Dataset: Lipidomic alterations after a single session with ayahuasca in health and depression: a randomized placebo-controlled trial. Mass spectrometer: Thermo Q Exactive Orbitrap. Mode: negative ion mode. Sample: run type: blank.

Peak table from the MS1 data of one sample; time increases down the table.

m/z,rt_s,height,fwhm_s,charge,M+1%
341.2230,737,1.6e5,6,-,-
145.0869,737,2.2e5,12,-,-
533.2959,737,2.2e5,10,-,-
317.1242,737,2.2e5,24,-,-
341.3059,737,2.1e5,9,-,-
392.1563,737,2.0e5,9,-,-
457.2447,738,4.1e5,65,-,-
313.2747,738,2.6e5,9,-,-
351.2517,738,2.3e5,12,-,-
149.0607,738,2.2e5,10,-,-
495.2236,738,1.9e5,6,-,-
151.0400,739,3.4e5,68,-,-
216.9919,739,3.4e5,9,-,-
320.1097,739,2.7e5,42,-,-
243.1964,739,2.6e5,54,-,-
341.2062,739,2.5e5,14,-,-
257.0518,739,2.5e5,6,-,-
424.1800,739,2.3e5,7,-,-
355.2123,739,2.3e5,8,-,-
169.0505,740,2.6e5,7,-,-
267.1237,740,2.6e5,25,-,-
281.0364,740,1.9e5,11,-,-
495.4416,740,2.7e5,12,-,-
431.1918,740,2.5e5,7,-,-
385.2231,741,2.9e5,42,-,-
418.2151,741,2.8e5,10,-,-
311.1266,741,2.7e5,13,-,-
187.0612,741,2.4e5,9,-,-
425.3638,741,2.1e5,8,-,-
515.3220,741,2.1e5,5,-,-
111.0451,741,2.0e5,5,-,-
363.1218,741,1.9e5,8,-,-
483.1730,742,2.9e5,14,-,-
509.3537,742,2.9e5,24,-,-
131.0713,742,2.4e5,18,-,-
295.1532,742,2.2e5,7,-,-
517.2647,742,2.2e5,6,-,-
192.1393,743,3.7e5,72,-,-
369.1683,743,2.5e5,12,-,-
313.2019,743,2.3e5,4,-,-
668.6020,743,2.2e5,7,-,-
247.1184,743,2.2e5,18,-,-
365.2358,743,1.9e5,9,-,-
275.1138,743,1.9e5,8,-,-
155.1077,743,3.7e5,98,-,-
198.1135,743,3.6e5,91,-,-
296.0653,743,3.2e5,56,-,-
284.9904,743,2.7e5,21,-,-
343.1397,743,2.6e5,27,-,-
489.1911,743,2.2e5,13,-,-
293.0797,743,1.7e5,8,-,-
117.0557,744,2.5e5,16,-,-
321.1110,744,2.3e5,5,-,-
245.1758,744,2.3e5,11,-,-
425.1946,744,2.2e5,9,-,-
174.9923,744,2.1e5,5,-,-
261.1344,745,3.3e5,89,-,-
297.1705,745,2.6e5,5,-,-
241.0713,745,2.6e5,6,-,-
141.0921,745,2.1e5,9,-,-
253.1076,745,2.1e5,6,-,-
166.0872,745,2.0e5,18,-,-
475.1747,746,3.0e5,11,-,-
508.2394,746,2.5e5,9,-,-
280.9786,746,2.2e5,8,-,-
339.2167,746,2.0e5,8,-,-
165.0668,747,2.6e5,19,-,-
353.2155,747,2.5e5,16,-,-
358.9619,747,2.3e5,8,-,-
478.2291,747,2.3e5,9,-,-
397.1997,747,2.2e5,10,-,-
186.0310,747,2.0e5,14,-,-
150.0017,747,2.4e5,7,-,-
317.0367,747,2.0e5,5,-,-
323.1265,747,1.9e5,9,-,-
369.2644,748,2.6e5,12,-,-
187.1339,749,3.9e5,66,-,-
167.0713,749,2.9e5,9,-,-
467.2051,749,2.7e5,36,-,-
214.1086,749,2.3e5,17,-,-
211.0975,749,2.3e5,17,-,-
494.2241,749,1.9e5,6,-,-
117.9191,750,3.4e5,72,-,-
447.2712,750,3.0e5,17,-,-
315.2540,750,2.1e5,6,-,-
371.2435,750,2.0e5,4,-,-
343.2122,750,3.6e5,83,-,-
110.9758,750,2.5e5,23,-,-
531.3168,750,2.4e5,8,-,-
383.3165,750,2.3e5,36,-,-
211.0587,750,1.8e5,9,-,-
283.2557,750,1.7e5,6,-,-
271.1552,751,3.3e5,48,-,-
418.2151,751,3.1e5,9,-,-
217.0137,751,3.0e5,10,-,-
431.2648,751,2.8e5,11,-,-
327.2175,751,2.8e5,11,-,-
159.1026,751,2.5e5,19,-,-
279.1003,751,2.4e5,21,-,-
531.2810,751,2.3e5,9,-,-
670.5734,751,2.2e5,6,-,-
144.1110,751,2.2e5,13,-,-
394.2703,751,2.1e5,16,-,-
184.0978,752,3.3e5,59,-,-
149.0607,752,2.5e5,4,-,-
214.1894,752,2.4e5,4,-,-
216.9944,752,2.3e5,15,-,-
452.2134,752,2.2e5,9,-,-
377.1820,752,2.1e5,7,-,-
201.1496,752,1.8e5,7,-,-
408.1895,753,3.5e5,34,-,-
243.0872,753,3.4e5,88,-,-
477.2702,753,3.3e5,18,-,-
231.1237,753,2.9e5,84,-,-
135.0451,753,2.4e5,10,-,-
197.0819,753,2.3e5,19,-,-
133.9917,753,3.3e5,58,-,-
279.1636,753,2.1e5,24,-,-
489.1907,753,1.9e5,4,-,-
151.0763,753,1.9e5,6,-,-
213.0153,754,3.2e5,93,-,-
621.0008,754,2.7e5,21,-,-
315.2539,754,2.7e5,29,-,-
501.3065,754,2.4e5,14,-,-
203.9826,754,2.3e5,30,-,-
170.9112,754,2.2e5,4,-,-
427.2339,754,2.0e5,17,-,-
351.2519,754,1.8e5,3,-,-
215.0096,754,1.7e5,7,-,-
387.2387,755,2.5e5,7,-,-
478.2292,755,2.4e5,11,-,-
194.9885,755,2.2e5,15,-,-
341.2227,755,2.2e5,17,-,-
389.2903,755,2.5e5,42,-,-
253.1076,755,2.3e5,4,-,-
204.0263,755,2.0e5,12,-,-
380.1573,755,1.9e5,4,-,-
233.1029,756,2.6e5,21,-,-
216.9919,757,3.6e5,17,-,-
523.2557,757,2.5e5,16,-,-
436.1822,757,2.4e5,14,-,-
443.0451,757,2.4e5,14,-,-
355.1525,757,2.3e5,22,-,-
267.2330,757,1.9e5,18,-,-
217.0138,758,3.1e5,8,-,-
357.1558,758,2.6e5,5,-,-
358.9616,758,2.3e5,5,-,-
643.5543,758,3.1e5,32,-,-
285.1708,758,3.0e5,33,-,-
321.1110,758,2.7e5,41,-,-
245.1756,758,2.2e5,5,-,-
293.0799,758,2.2e5,9,-,-
281.0368,758,2.1e5,8,-,-
413.2903,758,2.0e5,7,-,-
323.0904,758,1.9e5,7,-,-
253.0845,758,1.8e5,8,-,-
523.0208,758,1.7e5,6,-,-
670.5728,759,2.5e5,21,-,-
125.0971,759,2.5e5,14,-,-
182.9499,759,2.2e5,5,-,-
167.0713,759,2.1e5,5,-,-
131.0713,759,2.1e5,13,-,-
125.0608,759,2.0e5,3,-,-
392.1558,759,2.0e5,4,-,-
401.2541,760,3.0e5,50,-,-
302.9988,760,2.4e5,8,-,-
353.3061,760,2.3e5,7,-,-
126.9050,760,2.2e5,7,-,-
509.3576,760,2.1e5,4,-,-
309.1735,760,4.0e5,91,-,-
351.2519,760,2.4e5,4,-,-
487.2544,760,2.3e5,26,-,-
369.1272,761,4.2e5,36,-,-
409.3322,761,2.4e5,8,-,-
355.1760,761,2.4e5,7,-,-
489.1908,761,2.2e5,9,-,-
165.0668,761,2.2e5,13,-,-
214.1895,761,1.9e5,7,-,-
314.1684,761,1.8e5,7,-,-
159.9788,762,4.0e5,79,-,-
525.2472,762,2.7e5,28,-,-
338.2393,762,2.4e5,23,-,-
295.1314,762,2.3e5,9,-,-
159.1025,762,2.2e5,14,-,-
282.2522,762,2.1e5,6,-,-
137.0607,762,2.1e5,12,-,-
369.1914,762,2.0e5,6,-,-
776.6143,763,3.3e5,8,-,-
445.2075,763,2.3e5,20,-,-
465.9868,763,2.0e5,3,-,-
382.3411,763,1.8e5,22,-,-
309.1532,763,2.3e5,5,-,-
418.2150,763,2.3e5,7,-,-
284.9906,763,2.2e5,12,-,-
501.2698,763,1.9e5,6,-,-
422.2049,763,1.8e5,12,-,-
160.9738,764,4.2e5,81,-,-
286.0031,764,3.1e5,51,-,-
397.1994,764,3.0e5,19,-,-
323.1690,764,2.9e5,5,-,-
145.0869,764,2.3e5,7,-,-
325.1059,764,2.2e5,9,-,-
413.1947,764,2.1e5,5,-,-
361.0420,764,1.9e5,10,-,-
253.1077,764,1.9e5,16,-,-
203.0297,765,3.9e5,51,-,-
469.1574,765,3.3e5,46,-,-
327.2176,765,2.4e5,26,-,-
487.2903,765,2.2e5,16,-,-
508.2394,765,2.1e5,14,-,-
427.1737,765,2.1e5,7,-,-
496.2404,765,2.0e5,8,-,-
323.1264,765,2.0e5,11,-,-
409.4048,765,1.7e5,9,-,-
438.1980,766,2.1e5,4,-,-
160.9794,766,2.1e5,6,-,-
483.1734,766,2.0e5,9,-,-
395.1475,766,1.9e5,8,-,-
421.1634,766,1.9e5,9,-,-
360.0167,766,3.3e5,41,-,-
287.9942,766,2.9e5,76,-,-
401.1812,766,2.9e5,28,-,-
144.1110,766,1.9e5,12,-,-
313.1748,767,3.4e5,72,-,-
424.1792,768,3.0e5,17,-,-
117.9287,768,2.7e5,51,-,-
243.1963,768,2.6e5,19,-,-
340.2936,768,2.2e5,16,-,-
329.1969,768,1.9e5,12,-,-
135.0451,768,1.9e5,22,-,-
317.1241,768,1.6e5,7,-,-
197.0820,768,2.4e5,4,-,-
203.0925,768,2.4e5,42,-,-
206.9944,768,2.0e5,9,-,-
443.2285,768,2.0e5,11,-,-
367.1525,769,3.6e5,98,-,-
392.1563,769,2.8e5,23,-,-
517.3006,769,2.3e5,5,-,-
117.0557,769,2.2e5,29,-,-
253.0848,769,2.1e5,7,-,-
212.9109,769,2.0e5,21,-,-
403.2696,769,2.0e5,6,-,-
118.9182,769,1.9e5,11,-,-
141.0532,769,1.9e5,11,-,-
321.1554,769,1.9e5,10,-,-
343.0368,770,2.8e5,30,-,-
492.2448,770,2.3e5,6,-,-
377.2181,770,1.7e5,4,-,-
355.2124,770,1.7e5,7,-,-
313.2748,771,2.2e5,11,-,-
361.0121,771,1.9e5,5,-,-
397.1617,771,3.6e5,59,-,-
433.2441,771,2.5e5,11,-,-
110.9757,772,3.2e5,9,-,-
511.3301,772,2.3e5,32,-,-
467.2054,773,2.8e5,28,-,-
355.2851,773,2.0e5,6,-,-
343.2120,773,2.3e5,6,-,-
183.1026,773,2.3e5,10,-,-
489.2701,773,2.1e5,5,-,-
357.2283,774,2.2e5,17,-,-
267.1237,774,2.2e5,10,-,-
381.1322,774,2.2e5,7,-,-
363.1215,774,2.1e5,11,-,-
498.1703,774,1.9e5,14,-,-
411.1789,775,3.7e5,29,-,-
101.9337,775,3.3e5,69,-,-
295.1315,775,2.2e5,4,-,-
407.1477,775,1.8e5,6,-,-
351.1215,776,3.5e5,96,-,-
241.0718,776,3.1e5,27,-,-
351.1577,776,2.9e5,24,-,-
450.1982,776,2.3e5,22,-,-
449.1950,776,2.2e5,8,-,-
453.2083,776,1.9e5,8,-,-
283.1185,776,1.8e5,5,-,-
438.1980,776,1.8e5,6,-,-
311.1267,776,2.6e5,45,-,-
436.1821,776,2.3e5,17,-,-
353.3059,776,1.7e5,7,-,-
156.9907,776,1.7e5,6,-,-
332.9200,776,1.7e5,6,-,-
108.9965,777,3.4e5,74,-,-
509.2524,777,2.5e5,16,-,-
377.1730,777,2.2e5,11,-,-
122.0328,777,1.8e5,8,-,-
206.9745,778,4.0e5,21,-,-
230.9147,778,3.3e5,11,-,-
211.9532,778,3.2e5,13,-,-
434.2032,778,2.0e5,9,-,-
379.1975,778,1.9e5,15,-,-
309.1110,778,3.7e5,55,-,-
410.1623,778,3.5e5,54,-,-
325.1420,778,3.2e5,27,-,-
334.9703,778,2.9e5,16,-,-
425.2757,778,2.8e5,30,-,-
323.1266,778,2.7e5,18,-,-
259.0823,778,2.6e5,16,-,-
437.1947,778,2.6e5,39,-,-
335.2356,778,2.3e5,16,-,-
425.1948,778,2.1e5,13,-,-
395.1477,778,2.0e5,5,-,-
256.2000,778,1.9e5,11,-,-
110.9758,778,1.8e5,7,-,-
362.9816,778,1.8e5,3,-,-
415.1740,778,1.7e5,18,-,-
159.1025,778,1.7e5,7,-,-
167.0713,778,1.6e5,9,-,-
202.0293,779,3.9e5,6,-,-
349.1421,779,3.9e5,19,-,-
381.1684,779,3.2e5,58,-,-
337.1422,779,3.0e5,56,-,-
517.3006,779,2.5e5,8,-,-
341.2228,779,2.4e5,19,-,-
323.0904,779,1.9e5,8,-,-
126.9050,779,1.9e5,10,-,-
453.2264,779,1.8e5,6,-,-
173.8856,780,4.3e5,14,-,-
197.9301,780,3.9e5,31,-,-
307.0953,780,3.7e5,37,-,-
451.2105,780,3.6e5,50,-,-
341.1370,780,3.4e5,62,-,-
179.9555,780,3.1e5,18,-,-
295.0953,780,3.1e5,43,-,-
325.1060,780,2.4e5,18,-,-
200.9047,780,2.3e5,15,-,-
193.9619,780,2.2e5,5,-,-
343.2487,780,2.1e5,8,-,-
439.2102,780,2.0e5,6,-,-
253.0848,780,2.0e5,3,-,-
367.1343,780,1.9e5,6,-,-
487.2546,780,1.8e5,6,-,-
144.8697,780,2.7e5,13,-,-
380.1569,780,1.9e5,8,-,-
395.1835,781,3.6e5,49,-,-
293.0798,781,2.3e5,23,-,-
433.2077,781,2.3e5,5,-,-
395.1658,781,2.3e5,23,-,-
355.1352,781,2.1e5,9,-,-
286.9692,781,2.0e5,11,-,-
339.1214,781,1.9e5,9,-,-
377.1372,781,1.9e5,11,-,-
211.0976,781,1.8e5,5,-,-
335.1266,782,3.1e5,36,-,-
473.2782,782,2.5e5,10,-,-
157.9081,782,2.0e5,9,-,-
536.2713,782,1.9e5,8,-,-
137.0608,782,1.7e5,11,-,-
383.3167,782,1.7e5,5,-,-
287.2229,782,1.5e5,9,-,-
146.8667,783,2.7e5,16,-,-
401.1815,783,2.1e5,20,-,-
357.2284,783,2.0e5,4,-,-
356.1715,783,1.9e5,7,-,-
297.2070,783,1.6e5,6,-,-
155.9111,783,3.3e5,16,-,-
355.2852,784,2.5e5,11,-,-
425.3273,784,1.9e5,3,-,-
409.1995,784,1.9e5,14,-,-
236.1054,784,1.7e5,9,-,-
153.0226,784,1.5e5,7,-,-
484.3124,785,3.8e5,35,-,-
519.1488,785,3.5e5,80,-,-
313.1294,785,2.7e5,13,-,-
355.1527,785,2.7e5,23,-,-
197.0819,785,2.3e5,9,-,-
182.9499,785,2.1e5,19,-,-
323.0211,785,3.4e5,24,-,-
380.0324,785,3.0e5,28,-,-
353.1733,785,2.6e5,26,-,-
261.1346,785,2.2e5,6,-,-
591.2796,786,4.3e5,21,1,47
257.0519,786,2.5e5,18,-,-
150.0018,786,1.9e5,13,-,-
667.5982,786,1.8e5,3,-,-
327.2176,786,1.6e5,5,-,-
311.2227,787,2.4e5,14,-,-
338.2395,787,1.8e5,9,-,-
539.3455,788,3.9e5,28,-,-
187.0612,788,3.7e5,34,-,-
204.9937,788,3.6e5,25,-,-
618.2982,788,3.5e5,16,-,-
257.1760,788,2.4e5,15,-,-
469.2209,788,1.7e5,8,-,-
427.2338,788,1.7e5,7,-,-
489.2477,788,2.9e5,16,-,-
593.2766,788,2.6e5,13,-,-
491.2451,788,2.4e5,6,-,-
403.2700,788,2.2e5,9,-,-
367.2615,788,2.1e5,12,-,-
291.1450,788,2.1e5,11,-,-
261.0981,788,1.9e5,5,-,-
541.3228,789,3.3e5,21,-,-
365.9559,789,3.0e5,9,-,-
125.0971,789,2.3e5,6,-,-
112.0768,789,2.2e5,16,-,-
419.2282,789,2.1e5,14,-,-
447.2715,789,1.7e5,11,-,-
277.9361,790,2.8e5,27,-,-
255.0876,790,2.7e5,8,-,-
